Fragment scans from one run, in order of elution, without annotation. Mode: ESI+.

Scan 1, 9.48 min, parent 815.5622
# DOMINANT, >30%
815.562
# INTERMEDIATE, 5-30%
814.552 815.056
# MINOR, <5%
815.418 815.946

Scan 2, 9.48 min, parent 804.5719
# DOMINANT, >30%
117.090 157.101 175.131 186.123 233.174 389.251 447.293 505.337 563.377 621.420 622.422 679.462 737.504 795.544
# INTERMEDIATE, 5-30%
81.030 115.074 157.121 313.198 331.208 445.276 448.296 564.380

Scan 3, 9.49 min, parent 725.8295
# DOMINANT, >30%
725.830
# MINOR, <5%
52.015 73.065 99.079 115.074 117.090 131.108 164.112 166.128 175.132 232.113 284.813 337.103 389.248 447.289 679.449 724.009

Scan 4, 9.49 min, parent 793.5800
# DOMINANT, >30%
99.079 108.084 115.074 117.090 157.121 175.132 233.174
# INTERMEDIATE, 5-30%
87.043 97.064 101.094 137.105 159.135 166.126 176.135 215.163 231.161 251.185 291.216 309.228 349.256 367.266 425.309

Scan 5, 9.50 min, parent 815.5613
# DOMINANT, >30%
815.561
# INTERMEDIATE, 5-30%
814.553 815.056

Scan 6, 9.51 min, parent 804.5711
# DOMINANT, >30%
115.074 117.090 157.102 157.120 175.131 186.123 233.173 313.199 389.250 447.293 505.335 563.376 621.420 679.461 737.504 795.546
# INTERMEDIATE, 5-30%
99.079 331.210 506.337 561.361 564.382 680.462

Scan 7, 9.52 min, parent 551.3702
# DOMINANT, >30%
551.369
# MINOR, <5%
160.976 174.069 175.068 189.010 190.999 191.021 203.093 204.092 232.112 233.111 247.049 249.061 251.055 261.135 307.101 331.212 365.142 389.254 447.292 505.336 549.386

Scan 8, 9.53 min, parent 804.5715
# DOMINANT, >30%
115.074 117.090 157.102 175.132 186.123 233.174 313.198 331.208 389.251 447.293 505.334 563.377 621.420 679.461 737.504 795.544
# INTERMEDIATE, 5-30%
99.079 157.120 448.297 503.320 564.379 622.424

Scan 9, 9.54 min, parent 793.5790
# DOMINANT, >30%
108.084 115.075 117.089 157.121 175.131 233.174
# INTERMEDIATE, 5-30%
87.043 97.063 99.079 101.096 137.106 166.127 195.147 204.151 215.165 234.175 251.182 291.216 309.224 367.269 425.312
# MINOR, <5%
231.156

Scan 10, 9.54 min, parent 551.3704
# DOMINANT, >30%
551.369
# MINOR, <5%
115.074 115.960 174.070 175.088 191.022 203.094 204.088 232.112 247.045 249.038 249.062 305.087 307.109 309.110 365.147 423.189 447.302 505.330 506.339 539.278 541.269

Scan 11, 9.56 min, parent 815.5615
# DOMINANT, >30%
815.561
# INTERMEDIATE, 5-30%
814.554 815.056

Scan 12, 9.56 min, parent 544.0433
# DOMINANT, >30%
261.145 313.198 389.252 438.288 447.295 505.337
# INTERMEDIATE, 5-30%
81.030 117.090 175.132 186.123 331.210 351.226 371.244 380.246 380.744 387.234 390.255 409.267 438.793 446.284 448.297 467.308

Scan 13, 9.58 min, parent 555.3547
# DOMINANT, >30%
552.037 552.373
# INTERMEDIATE, 5-30%
154.054 174.069 189.005 191.021 193.014 247.048 249.063 250.066 289.093 305.088 307.104 309.105 365.146 389.253 423.191 447.298 481.228 505.338 551.702 552.705

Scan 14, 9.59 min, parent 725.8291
# DOMINANT, >30%
725.831
# MINOR, <5%
108.085 115.074 115.963 117.088 117.961 157.101 177.138 186.123 429.276 447.290 505.341 679.441

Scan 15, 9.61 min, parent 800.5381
# DOMINANT, >30%
800.539
# INTERMEDIATE, 5-30%
99.079 115.074 117.090 175.132 186.123 233.174 313.198 331.207 387.235 389.253 445.278 447.293 503.319 505.336 561.362 563.377 621.420 622.423 679.461 737.502 795.547

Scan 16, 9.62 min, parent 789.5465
# DOMINANT, >30%
87.043 108.085 115.074 117.090 157.119 175.132 233.175
# INTERMEDIATE, 5-30%
97.065 99.079 101.094 137.106 200.121 203.125 261.168 337.106 367.268 417.247 475.283 533.326 591.374 786.541 787.037

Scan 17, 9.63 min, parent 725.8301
# DOMINANT, >30%
725.832
# INTERMEDIATE, 5-30%
117.090 175.133
# MINOR, <5%
87.044 115.074 137.104 157.119 190.901 233.171 262.251 313.198 337.097 365.141 380.747 447.296 563.365 679.461 685.436 722.480 723.499 723.573 723.969

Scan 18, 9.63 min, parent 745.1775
# DOMINANT, >30%
262.252 745.177
# INTERMEDIATE, 5-30%
250.255 263.255 280.265 544.505 545.514 562.525
# MINOR, <5%
109.100 115.963 190.901 234.232 300.289 337.107 532.516 546.519 563.523 621.422 724.571 741.613 743.494 743.554

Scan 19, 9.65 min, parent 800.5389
# DOMINANT, >30%
800.538
# INTERMEDIATE, 5-30%
389.251 447.291 505.336 563.382 621.422 679.460 737.501
# MINOR, <5%
115.073 117.089 157.101 157.118 175.131 233.177 387.234 445.279 503.318 564.377 619.399 677.445 778.040 795.545

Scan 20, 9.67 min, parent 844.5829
# DOMINANT, >30%
844.582
# MINOR, <5%
337.102 365.133 815.553 816.068

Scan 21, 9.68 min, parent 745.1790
# DOMINANT, >30%
745.177
# INTERMEDIATE, 5-30%
262.253 263.256 544.506
# MINOR, <5%
87.044 96.079 115.075 117.090 175.131 245.223 250.254 280.268 300.292 337.111 342.220 496.329 545.509 546.522 562.521 563.522 724.569 742.588

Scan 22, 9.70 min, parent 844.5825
# DOMINANT, >30%
844.582
# INTERMEDIATE, 5-30%
843.574 844.077

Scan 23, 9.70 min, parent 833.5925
# DOMINANT, >30%
115.074 117.089 157.102 157.119 175.132 186.122 233.174 389.251 447.292 448.296 505.334 563.376 621.418 679.462 737.506 795.548
# INTERMEDIATE, 5-30%
99.080 331.209 445.278 506.336 622.423 680.464

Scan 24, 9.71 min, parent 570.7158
# DOMINANT, >30%
570.717
# MINOR, <5%
175.069 191.021 193.017 203.089 209.031 233.112 247.049 249.062 289.090 307.107 308.105 315.155 331.206 337.101 365.144 423.197 496.326 505.335 539.257 563.381

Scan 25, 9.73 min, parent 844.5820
# DOMINANT, >30%
844.582
# INTERMEDIATE, 5-30%
843.575 844.077

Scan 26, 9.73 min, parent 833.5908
# DOMINANT, >30%
99.080 115.074 117.089 157.102 157.118 175.132 186.123 233.174 331.208 389.250 447.293 505.334 563.377 621.419 622.423 679.460 737.504 795.546
# INTERMEDIATE, 5-30%
313.198 445.277 677.446 738.506

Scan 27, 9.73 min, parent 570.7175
# DOMINANT, >30%
570.716
# MINOR, <5%
87.041 119.956 174.070 175.067 191.020 193.013 203.092 209.029 232.114 233.109 247.044 249.062 262.132 305.095 307.104 365.147 423.188 447.295 505.333 541.273 566.786

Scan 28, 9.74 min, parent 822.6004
# DOMINANT, >30%
99.080 108.084 115.074 117.090 157.121 175.132 233.173
# INTERMEDIATE, 5-30%
87.043 101.095 137.106 159.137 166.127 173.115 176.136 195.147 204.152 251.183 291.216 309.224 367.268 425.310 483.353

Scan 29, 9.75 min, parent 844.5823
# DOMINANT, >30%
844.582
# INTERMEDIATE, 5-30%
843.575 844.077

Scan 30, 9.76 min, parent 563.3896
# DOMINANT, >30%
117.091 175.132 313.199 331.209 351.225 371.239 380.245 389.252 409.267 409.769 438.287 438.790 445.278 447.294 467.309 496.332 505.334
# INTERMEDIATE, 5-30%
115.074 233.174 351.725 448.297 467.809

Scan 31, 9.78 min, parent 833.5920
# DOMINANT, >30%
115.074 117.090 157.102 157.120 175.132 186.123 233.174 389.251 447.293 505.336 563.378 621.419 679.461 737.505 795.548
# INTERMEDIATE, 5-30%
99.079 313.199 331.208 445.276 448.296 561.360 830.061

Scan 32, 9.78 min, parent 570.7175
# DOMINANT, >30%
570.717
# MINOR, <5%
154.054 174.069 175.067 190.999 191.021 203.091 204.091 209.029 232.111 247.048 249.062 251.051 261.130 307.106 337.101 365.143 389.252 425.185 447.292 481.230 563.374

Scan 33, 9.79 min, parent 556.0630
# DOMINANT, >30%
87.043 99.079 108.085 115.074 117.090 157.122 175.132 233.173 313.198 331.210 389.251 447.292 505.335
# INTERMEDIATE, 5-30%
81.030 137.106 166.127 371.238 387.237 445.279 448.294 503.321 506.335

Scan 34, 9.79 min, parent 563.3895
# DOMINANT, >30%
117.090 175.133 313.198 331.209 380.244 389.250 409.267 409.769 438.287 447.292 467.308 467.809 496.329 505.337
# INTERMEDIATE, 5-30%
351.224 351.726 371.239 387.234 400.258 448.298 496.834 525.353

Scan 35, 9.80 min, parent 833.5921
# DOMINANT, >30%
115.074 117.090 157.102 157.121 175.132 186.122 233.173 331.209 389.251 447.293 505.335 563.376 621.420 679.462 737.503 795.545 830.061 830.563
# INTERMEDIATE, 5-30%
313.196 503.319 622.423 680.466

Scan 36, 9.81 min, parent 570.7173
# DOMINANT, >30%
570.717
# MINOR, <5%
99.081 155.077 174.070 191.019 203.090 204.090 232.114 247.047 249.063 251.058 305.092 309.102 365.144 367.148 389.251 423.190 447.292 481.232 505.342 539.275 563.380

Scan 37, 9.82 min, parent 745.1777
# DOMINANT, >30%
745.179
# MINOR, <5%
117.088 147.062 337.103 355.067 371.236 430.090 467.809 525.853 737.532 741.583 742.520 743.398 743.575

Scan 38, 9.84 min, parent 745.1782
# DOMINANT, >30%
745.178
# MINOR, <5%
115.074 117.091 186.123 299.060 300.061 337.105 429.281 438.286 496.326 505.328 525.350 554.377 679.469 742.523 743.020 743.470 743.561

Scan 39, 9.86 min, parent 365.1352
# DOMINANT, >30%
365.135
# INTERMEDIATE, 5-30%
105.031 243.096

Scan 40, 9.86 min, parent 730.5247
# DOMINANT, >30%
117.090 157.120 166.127 175.131 447.293 505.334 563.377
# INTERMEDIATE, 5-30%
99.078 101.095 108.084 115.074 137.107 195.148 215.148 233.174 262.251 291.216 331.216 337.107 389.252 621.422 679.461

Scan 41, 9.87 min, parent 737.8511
# DOMINANT, >30%
117.090 351.222 380.245 409.266 438.286 438.790 447.294 467.307 467.810 496.329 496.833 505.335 525.352 525.856 554.371
# INTERMEDIATE, 5-30%
157.103 313.198 371.242 409.768 583.894 612.413 679.458

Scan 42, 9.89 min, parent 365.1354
# DOMINANT, >30%
365.135
# INTERMEDIATE, 5-30%
115.962 243.098
# MINOR, <5%
79.012 284.292

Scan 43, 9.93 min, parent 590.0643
# DOMINANT, >30%
590.064
# MINOR, <5%
174.070 175.070 177.128 191.018 193.007 203.091 207.098 209.032 232.110 249.065 261.135 290.153 307.104 365.137 389.244 423.187 456.997 563.369 587.415 588.419

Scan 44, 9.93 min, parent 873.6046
# DOMINANT, >30%
873.603
# MINOR, <5%
505.335 871.603 872.088

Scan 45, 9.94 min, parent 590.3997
# DOMINANT, >30%
590.399
# MINOR, <5%
99.079 115.965 117.089 174.071 175.070 193.016 203.089 219.137 232.112 233.105 247.046 249.063 303.157 305.085 365.141 423.192 447.300 505.336 559.009 563.377 588.397

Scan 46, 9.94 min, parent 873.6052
# DOMINANT, >30%
873.603
# MINOR, <5%
871.586 872.087

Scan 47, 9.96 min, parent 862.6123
# DOMINANT, >30%
115.074 117.090 157.102 157.120 175.131 186.122 233.173 331.209 389.251 447.293 505.335 561.360 563.377 619.405 621.419 679.462 680.464 737.505 795.545 853.586 859.079
# INTERMEDIATE, 5-30%
738.503

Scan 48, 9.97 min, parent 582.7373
# DOMINANT, >30%
115.074 117.090 313.197 331.209 351.225 380.245 387.234 389.251 409.265 409.770 438.286 447.293 467.309 496.330 505.337
# INTERMEDIATE, 5-30%
175.131 380.746 445.275 467.811 487.327 496.831 525.355

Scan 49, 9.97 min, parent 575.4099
# DOMINANT, >30%
87.043 99.079 108.085 115.074 117.089 157.121 175.132 233.175 331.212 389.250 447.292 505.332 563.377
# INTERMEDIATE, 5-30%
137.106 166.127 313.197 429.282 445.278 503.318 506.336 561.361 575.409

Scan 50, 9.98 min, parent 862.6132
# DOMINANT, >30%
115.074 117.089 157.102 157.121 175.132 186.123 233.174 313.198 389.251 447.292 505.335 563.377 621.421 679.460 737.503 795.544 853.588 859.082
# INTERMEDIATE, 5-30%
331.210 445.274 503.321 506.339

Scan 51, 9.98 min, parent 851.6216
# DOMINANT, >30%
108.084 115.074 117.090 137.105 157.121 175.131 233.174
# INTERMEDIATE, 5-30%
87.042 99.078 101.095 118.094 159.137 166.127 173.115 176.135 195.148 204.153 291.214 309.226 367.268 425.309 483.352

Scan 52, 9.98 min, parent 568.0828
# DOMINANT, >30%
87.042 115.073 117.089 175.132 411.365
# INTERMEDIATE, 5-30%
79.060 99.079 108.084 115.963 117.956 118.093 137.106 157.122 159.135 173.117 233.173 242.829 291.214 309.221 365.140 412.367
# MINOR, <5%
367.270

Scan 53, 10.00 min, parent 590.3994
# DOMINANT, >30%
590.398
# MINOR, <5%
115.074 160.979 174.071 175.068 191.022 203.092 204.091 209.031 232.114 233.111 247.046 249.063 307.104 333.203 365.143 389.252 423.193 447.288 505.333 563.381

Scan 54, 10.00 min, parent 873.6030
# DOMINANT, >30%
873.603
# INTERMEDIATE, 5-30%
872.595 873.098
# MINOR, <5%
873.445

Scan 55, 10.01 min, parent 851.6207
# DOMINANT, >30%
108.084 115.075 117.090 137.105 157.121 175.132 233.173
# INTERMEDIATE, 5-30%
87.043 99.079 101.095 118.092 159.135 166.127 173.117 176.134 204.154 234.177 291.215 309.226 367.269 425.311 483.353

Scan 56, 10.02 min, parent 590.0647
# DOMINANT, >30%
590.065
# MINOR, <5%
155.075 174.071 175.069 191.021 203.092 232.112 233.114 247.048 249.061 251.060 305.171 307.105 365.146 389.250 423.188 447.293 481.234 539.269 563.376

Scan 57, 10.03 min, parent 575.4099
# DOMINANT, >30%
87.043 108.084 115.074 117.090 137.104 157.121 175.131 233.173 389.250 447.291 505.336 563.378
# INTERMEDIATE, 5-30%
99.079 166.127 313.199 331.209 371.242 390.255 448.298 503.318 506.339 575.412

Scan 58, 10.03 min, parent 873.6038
# DOMINANT, >30%
873.605
# INTERMEDIATE, 5-30%
872.597 873.097

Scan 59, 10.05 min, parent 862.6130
# DOMINANT, >30%
115.074 117.090 157.102 157.121 175.132 186.123 233.174 313.198 331.208 389.250 447.292 505.335 563.376 621.419 679.462 680.466 737.503 795.547 853.587 859.081 859.582
# INTERMEDIATE, 5-30%
622.421

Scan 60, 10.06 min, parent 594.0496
# DOMINANT, >30%
590.734 591.069
# INTERMEDIATE, 5-30%
590.400 591.403 591.741
# MINOR, <5%
117.091 174.071 191.021 203.090 247.046 249.062 251.056 307.104 365.141 389.253 447.292 481.231 505.333 563.376 590.066 592.070

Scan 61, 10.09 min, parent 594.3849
# DOMINANT, >30%
591.069 591.401
# INTERMEDIATE, 5-30%
174.070 175.067 191.020 247.047 249.062 289.096 305.088 307.105 365.140 389.248 423.191 447.289 481.228 505.335 539.272 541.267 563.376 590.401 590.736 591.735

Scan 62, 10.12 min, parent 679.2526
# DOMINANT, >30%
337.104 365.136
# INTERMEDIATE, 5-30%
338.102 366.138
# MINOR, <5%
115.963 367.144

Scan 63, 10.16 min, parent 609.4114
# DOMINANT, >30%
609.412
# MINOR, <5%
87.044 115.074 117.960 155.076 174.072 175.069 175.132 204.092 209.013 232.115 233.078 249.063 307.113 337.109 355.067 365.143 389.254 447.291 554.382 606.734 607.329

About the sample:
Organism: Homo sapiens
MS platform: maXis
Run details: clinical group: pregnant; treatment: after probiotic supplement; method: C18 RP-UHPLC, positive, Bruker maXis Impact; material: rectal swab
Data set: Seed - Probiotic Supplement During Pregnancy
